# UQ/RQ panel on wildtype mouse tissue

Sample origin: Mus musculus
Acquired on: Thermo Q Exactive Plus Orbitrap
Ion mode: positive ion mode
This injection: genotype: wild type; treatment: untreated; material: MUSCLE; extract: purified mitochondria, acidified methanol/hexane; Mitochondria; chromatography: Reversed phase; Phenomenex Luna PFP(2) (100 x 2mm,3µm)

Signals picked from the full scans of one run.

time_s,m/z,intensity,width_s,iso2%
581,891.685,1.9e4,3,-
581,791.557,1.6e4,5,-
581,724.733,1.3e4,6,-
581,677.473,1.2e4,3,-
581,945.724,1.2e4,14,-
581,669.426,2.1e4,5,-
581,762.846,1.8e4,27,-
581,661.509,1.6e4,1,-
581,871.715,1.5e4,1,-
581,605.426,1.2e4,1,-
581,638.643,2.4e4,4,-
581,792.588,1.7e4,3,-
581,702.524,1.7e4,3,-
581,883.686,1.7e4,1,-
581,774.583,1.5e4,3,-
581,811.562,1.4e4,3,-
581,693.490,1.4e4,1,-
581,865.830,1.3e4,4,-
581,757.458,1.2e4,4,-
581,797.532,1.3e4,1,-
582,605.411,1.6e4,2,-
582,721.496,1.3e4,3,-
582,639.405,1.2e4,1,-
582,704.519,1.8e4,11,-
582,767.536,1.7e4,1,-
582,608.386,3.8e4,1,-
582,701.401,2.7e4,2,-
582,652.412,2.4e4,1,-
582,796.528,2.4e4,13,-
582,696.436,1.9e4,1,-
582,740.459,1.7e4,1,-
582,922.726,1.5e4,1,-
582,613.345,2.1e4,1,-
582,657.370,1.6e4,1,-
582,687.429,1.5e4,1,-
582,621.896,1.2e4,1,-
582,817.470,1.2e4,1,-
582,854.565,1.9e4,1,-
582,665.922,1.4e4,1,-
582,788.503,2.3e4,1,-
582,783.571,1.7e4,1,-
582,927.748,1.6e4,1,-
582,819.608,1.5e4,1,-
582,649.436,1.4e4,1,-
583,728.558,2.9e4,2,-
583,926.766,2.6e4,2,-
583,768.553,2.2e4,2,-
583,724.534,1.5e4,1,-
583,756.561,1.3e4,6,-
583,669.648,1.3e4,1,-
583,884.715,1.2e4,1,-
583,709.685,1.2e4,2,-
583,640.725,1.2e4,2,-
583,794.569,4.1e4,7,-
583,809.590,2.6e4,2,-
583,677.694,2.3e4,2,-
583,784.597,2.0e4,1,-
583,753.564,1.8e4,1,-
583,744.563,1.8e4,2,-
583,628.002,1.4e4,1,-
583,770.587,1.3e4,1,-
583,637.654,1.2e4,1,-
583,682.894,1.2e4,1,-
583,658.693,2.9e4,2,-
583,778.564,2.5e4,1,67
583,676.679,2.2e4,2,-
583,832.607,1.9e4,1,-
583,777.566,1.9e4,4,-
583,821.601,1.9e4,3,-
583,610.708,1.8e4,1,-
583,879.591,1.7e4,2,-
583,740.675,1.6e4,1,-
583,669.417,1.5e4,3,-
583,914.752,1.4e4,2,-
583,709.485,1.4e4,1,-
583,864.528,1.2e4,2,-
583,940.764,1.2e4,2,-
583,804.580,1.2e4,5,-
583,758.562,3.7e4,3,-
583,647.678,3.5e4,2,-
583,624.738,3.2e4,2,-
583,611.715,3.2e4,2,-
583,870.714,2.5e4,11,-
583,716.659,2.0e4,1,-
583,666.656,2.0e4,1,-
583,777.548,1.9e4,1,-
583,708.686,1.6e4,1,-
583,817.603,1.5e4,1,-
583,848.617,1.4e4,1,-
583,622.747,4.5e4,2,-
583,648.674,4.2e4,1,-
583,612.715,3.8e4,2,-
583,613.715,3.6e4,2,-
583,679.695,3.4e4,2,-
583,649.669,3.1e4,1,-
583,676.689,2.9e4,2,-
583,691.734,2.3e4,2,-
583,635.775,2.2e4,1,-
583,800.600,2.0e4,2,-
583,716.673,1.9e4,1,-
